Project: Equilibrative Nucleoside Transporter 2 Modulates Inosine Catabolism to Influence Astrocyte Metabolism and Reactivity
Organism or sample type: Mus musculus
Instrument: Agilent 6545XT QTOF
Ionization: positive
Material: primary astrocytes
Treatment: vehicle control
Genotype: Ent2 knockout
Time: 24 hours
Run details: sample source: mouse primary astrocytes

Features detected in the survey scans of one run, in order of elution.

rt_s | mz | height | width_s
49 | 313.273 | 8.2e2 | 2
49 | 445.119 | 8.1e2 | 3
49 | 480.156 | 7.5e2 | 2
49 | 389.111 | 6.8e2 | 2
49 | 185.081 | 4.6e2 | 2
50 | 366.245 | 1.5e3 | 2
50 | 437.193 | 8.9e2 | 2
50 | 383.182 | 8.0e2 | 2
50 | 77.038 | 6.3e2 | 17
50 | 107.086 | 6.2e2 | 3
50 | 113.060 | 5.9e2 | 4
50 | 220.169 | 5.4e2 | 2
50 | 325.194 | 1.4e3 | 3
50 | 512.414 | 4.7e2 | 2
50 | 397.201 | 3.4e2 | 2
51 | 135.080 | 1.5e3 | 3
51 | 485.964 | 1.3e3 | 10
51 | 281.138 | 1.1e3 | 3
51 | 719.929 | 1.1e3 | 9
51 | 604.944 | 1.0e3 | 9
51 | 372.976 | 8.3e2 | 12
51 | 838.908 | 8.0e2 | 8
51 | 253.996 | 7.8e2 | 10
51 | 725.920 | 7.7e2 | 8
51 | 955.891 | 7.3e2 | 8
51 | 489.958 | 7.1e2 | 11
51 | 959.884 | 6.4e2 | 8
51 | 606.940 | 5.2e2 | 13
51 | 386.101 | 4.8e2 | 2
51 | 142.122 | 4.8e2 | 9
51 | 468.388 | 4.6e2 | 2
51 | 842.902 | 4.1e2 | 8
51 | 836.911 | 3.3e2 | 5
51 | 387.192 | 9.1e2 | 3
51 | 957.888 | 9.0e2 | 12
51 | 840.905 | 7.3e2 | 9
51 | 602.946 | 5.9e2 | 8
51 | 1076.866 | 5.5e2 | 9
51 | 1191.851 | 4.1e2 | 6
52 | 262.180 | 9.7e2 | 5
52 | 1072.872 | 6.3e2 | 10
52 | 349.248 | 5.7e2 | 3
52 | 175.112 | 1.5e3 | 5
52 | 228.195 | 5.9e2 | 7
52 | 324.140 | 5.2e2 | 5
52 | 138.127 | 4.2e2 | 4
53 | 1074.870 | 7.2e2 | 9
54 | 238.180 | 8.3e2 | 5
55 | 1193.848 | 3.1e2 | 6
55 | 384.259 | 1.0e3 | 2
55 | 318.299 | 9.6e2 | 2
55 | 245.136 | 8.9e2 | 2
55 | 472.311 | 8.5e2 | 2
55 | 103.075 | 8.1e2 | 3
55 | 340.232 | 7.7e2 | 2
55 | 289.162 | 7.6e2 | 2
55 | 190.125 | 6.5e2 | 4
55 | 220.170 | 5.9e2 | 4
55 | 148.025 | 4.1e2 | 6
56 | 299.088 | 1.5e3 | 2
56 | 564.357 | 1.5e3 | 2
56 | 218.211 | 1.4e3 | 2
56 | 251.999 | 1.1e3 | 16
56 | 428.284 | 1.1e3 | 2
56 | 652.409 | 8.4e2 | 2
56 | 393.208 | 7.8e2 | 2
56 | 608.384 | 7.8e2 | 2
56 | 237.126 | 5.0e2 | 2
56 | 371.227 | 4.7e2 | 7
56 | 323.171 | 3.9e2 | 2
56 | 275.146 | 3.7e2 | 4
56 | 1078.864 | 3.1e2 | 6
56 | 82.998 | 1.2e3 | 4
56 | 124.025 | 1.0e3 | 3
56 | 349.182 | 1.0e3 | 3
56 | 143.019 | 4.2e2 | 2
57 | 327.200 | 1.1e3 | 13
57 | 101.008 | 4.1e2 | 4
57 | 158.996 | 3.2e2 | 3
57 | 253.163 | 2.9e2 | 9
57 | 434.311 | 4.1e2 | 4
58 | 194.117 | 1.1e3 | 11
58 | 129.139 | 6.9e2 | 10
58 | 146.164 | 6.4e2 | 4
58 | 473.263 | 5.8e2 | 16
59 | 305.157 | 1.5e3 | 7
59 | 203.223 | 7.0e2 | 9
59 | 300.201 | 6.6e2 | 13
59 | 158.165 | 2.8e2 | 2
59 | 72.081 | 2.7e2 | 4
59 | 215.223 | 9.6e2 | 12
59 | 104.107 | 8.3e2 | 16
59 | 216.127 | 3.5e2 | 9
60 | 124.076 | 5.8e2 | 8
61 | 141.110 | 6.9e2 | 9
62 | 152.070 | 4.6e2 | 13
62 | 222.113 | 3.7e2 | 13
62 | 724.884 | 2.9e2 | 7
63 | 227.185 | 5.4e2 | 7
63 | 118.122 | 4.1e2 | 4
